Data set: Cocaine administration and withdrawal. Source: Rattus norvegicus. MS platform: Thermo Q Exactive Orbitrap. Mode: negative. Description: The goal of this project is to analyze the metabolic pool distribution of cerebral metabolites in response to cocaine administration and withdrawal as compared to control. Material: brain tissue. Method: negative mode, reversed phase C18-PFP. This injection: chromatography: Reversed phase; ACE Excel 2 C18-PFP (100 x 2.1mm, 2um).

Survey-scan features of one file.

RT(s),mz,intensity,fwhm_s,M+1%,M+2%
161,399.2,5.7e3,1,-,-
161,424.1,3.1e4,6,29,16
161,562.2,1.4e4,2,41,-
161,932.4,8.3e3,3,-,-
161,337.1,7.3e3,2,-,-
161,951.3,6.0e3,4,-,-
162,876.1,1.0e4,2,-,-
162,875.1,1.0e4,2,-,-
162,486.1,7.7e3,2,-,-
162,373.2,6.0e3,3,-,-
162,571.3,1.6e4,2,42,-
162,471.3,1.3e4,2,-,-
162,570.6,1.2e4,3,-,-
162,522.2,9.2e3,2,-,-
162,845.9,7.4e3,4,-,-
162,951.9,7.0e3,3,-,-
162,761.2,6.3e3,2,68,-
163,917.0,1.0e4,5,40,30
163,916.4,9.5e3,3,-,-
163,845.4,8.2e3,2,-,-
163,222.6,7.3e3,3,-,-
163,801.9,2.9e4,2,31,-
163,814.2,1.6e4,3,-,-
163,859.2,6.9e3,3,-,-
164,828.7,4.8e4,2,42,14
164,837.1,3.0e4,2,56,-
164,436.2,2.4e4,3,27,21
164,588.0,1.8e4,3,30,-
164,851.1,1.3e4,2,70,-
164,304.1,1.1e4,2,-,-
164,355.1,1.1e4,3,-,-
164,206.6,8.7e3,2,-,-
164,853.2,8.2e3,2,-,-
164,338.2,7.2e3,2,-,-
164,997.7,6.0e3,3,-,-
164,996.6,5.9e3,3,-,-
164,602.1,7.9e3,3,-,-
164,205.0,7.7e3,3,-,-
165,242.2,1.9e4,2,26,-
165,467.2,8.6e3,2,-,-
165,241.3,5.8e3,2,-,-
165,378.1,3.3e4,2,22,-
165,380.2,2.1e4,2,32,-
165,793.3,7.2e3,3,56,-
166,823.2,2.6e4,2,65,-
166,359.2,2.5e4,2,-,-
166,800.3,1.5e4,2,-,-
166,230.1,1.5e4,2,-,-
166,780.5,1.4e4,3,34,-
166,631.3,1.3e4,3,36,17
166,759.9,1.2e4,2,-,-
166,712.1,1.2e4,2,-,-
166,520.2,9.5e3,3,44,-
166,498.0,8.6e3,3,-,-
166,863.2,6.7e3,3,60,-
166,847.2,6.2e3,2,-,-
166,207.0,6.1e3,5,-,-
166,463.0,5.6e3,3,-,-
166,845.2,1.0e4,3,-,-
166,782.4,7.6e3,2,-,-
166,922.0,7.0e3,5,85,-
166,462.2,6.4e3,4,-,-
167,969.2,2.3e4,2,45,-
167,425.2,1.9e4,2,21,-
167,911.2,6.9e3,3,-,-
168,861.1,9.1e3,2,-,-
168,388.1,8.4e3,2,-,-
168,305.2,6.3e3,4,-,-
168,736.2,1.2e4,2,-,-
168,413.4,9.9e3,2,-,-
168,862.1,9.3e3,5,-,-
168,840.5,8.0e3,3,-,-
168,265.1,4.7e4,2,15,-
168,410.3,2.0e4,2,23,19
168,839.1,1.2e4,3,-,-
169,263.1,1.2e4,2,-,-
169,738.6,9.4e3,1,-,-
169,931.7,5.6e3,5,79,-
169,359.2,2.6e4,2,-,-
169,379.2,1.3e4,2,-,-
169,229.1,9.2e3,2,-,-
170,522.1,2.0e4,4,-,-
170,750.1,1.6e4,3,28,-
170,492.3,1.2e4,3,35,-
170,574.2,9.9e3,4,51,-
170,761.0,9.3e3,2,-,-
170,381.2,7.9e3,3,-,-
170,101.0,7.5e3,44,-,-
170,515.3,9.1e3,2,38,-
170,524.2,8.1e3,6,-,-
170,607.0,5.9e3,3,-,-
170,608.0,5.6e3,2,-,-
171,544.2,5.9e3,5,38,-
171,952.9,5.7e3,5,-,-
171,206.1,2.0e4,2,22,-
171,939.6,1.4e4,4,-,-
171,721.1,7.1e3,2,-,-
172,699.1,2.1e4,2,48,29
172,350.1,1.9e4,2,30,-
172,724.6,1.2e4,2,-,-
172,543.3,9.9e3,3,-,-
172,853.1,8.6e3,2,-,-
172,300.3,7.3e3,3,27,-
172,340.3,1.8e4,2,26,-
172,465.1,1.6e4,3,-,-
172,466.0,1.0e4,2,-,-
172,387.4,1.0e4,3,-,-
172,267.2,9.8e3,2,20,-
172,497.0,8.0e3,3,-,-
172,352.2,7.2e3,2,-,-
172,386.3,6.9e3,2,-,-
172,797.5,6.6e3,4,-,-
172,864.1,6.2e3,2,-,-
172,240.2,6.0e3,4,-,-
172,795.6,5.9e3,3,-,-
173,336.1,4.5e4,2,32,-
173,898.0,2.7e4,1,58,-
173,441.2,2.4e4,2,26,-
173,900.1,1.8e4,2,-,-
173,858.7,1.6e4,1,-,-
173,388.1,1.5e4,2,41,-
173,657.9,1.2e4,3,43,-
173,238.2,1.1e4,2,-,-
173,550.3,9.7e3,3,-,-
173,318.2,8.5e3,3,-,-
173,523.3,7.5e3,4,-,-
173,861.0,7.2e3,6,-,-
173,485.1,7.2e3,2,-,-
173,828.5,6.6e3,3,-,-
173,637.6,6.2e3,3,-,-
173,553.9,5.9e3,1,33,-
173,662.1,5.8e3,4,-,-
173,822.9,4.7e4,2,43,-
173,622.2,4.5e4,2,30,18
173,181.1,4.1e4,2,-,-
173,619.2,3.7e4,3,-,-
173,330.1,2.9e4,2,18,24
173,839.1,2.6e4,3,52,-
173,642.1,2.1e4,2,-,-
173,859.3,1.7e4,3,47,-
173,901.9,1.3e4,3,-,-
173,660.2,1.2e4,2,-,-
173,895.1,1.2e4,3,-,-
173,869.8,9.4e3,3,33,-
173,430.3,9.2e3,3,-,-
173,282.1,8.7e3,4,-,-
173,963.0,8.6e3,2,72,-
173,495.2,7.8e3,6,-,-
173,435.1,7.6e3,2,-,-
173,545.8,7.6e3,2,-,-
173,521.3,7.1e3,4,-,-
173,891.7,6.5e3,2,-,-
173,591.1,6.3e3,2,-,-
173,799.9,6.1e3,2,-,-
173,625.3,6.0e3,4,64,-
173,149.1,5.9e3,2,-,-
173,925.5,5.9e3,3,89,-
173,780.7,5.9e3,6,-,-
173,317.2,5.7e3,2,-,-
173,319.0,4.9e4,2,20,11
173,841.1,3.4e4,2,-,-
173,842.1,3.2e4,2,77,25
173,517.7,2.9e4,2,48,-
173,428.3,2.2e4,3,-,-
173,838.8,2.2e4,4,63,-
173,639.9,2.1e4,4,35,-
173,183.1,1.8e4,2,-,-
173,328.3,1.8e4,2,26,-
173,844.9,1.4e4,4,56,29
173,634.2,1.3e4,2,-,-
173,965.0,1.1e4,2,-,-
173,429.3,1.1e4,2,-,-
173,940.1,9.9e3,5,-,-
173,234.1,9.4e3,2,25,-
173,985.5,9.3e3,3,-,-
173,887.7,9.1e3,3,-,-
173,980.6,8.9e3,2,-,-
173,296.1,8.3e3,3,-,-
173,826.0,7.4e3,4,-,-
173,243.8,7.2e3,2,-,-
173,638.0,7.0e3,3,-,-
173,870.2,6.7e3,5,46,-
173,151.1,6.3e3,2,-,-
173,910.2,6.2e3,2,-,-
173,716.9,6.1e3,3,-,-
173,933.4,6.1e3,3,77,-
173,816.9,5.8e3,4,-,-
173,938.9,5.7e3,3,-,-
173,847.9,5.6e3,3,-,-
173,804.5,5.6e3,3,-,-
174,691.8,2.2e4,2,31,-
174,479.4,1.3e4,4,-,-
174,863.0,9.6e3,5,-,-
174,786.1,9.4e3,3,-,-
174,395.3,8.6e3,3,-,-
174,437.1,8.0e3,3,-,-
174,979.5,7.6e3,2,-,-
174,913.1,7.2e3,3,-,-
174,694.0,6.7e3,2,-,-
174,837.3,6.6e3,2,-,-
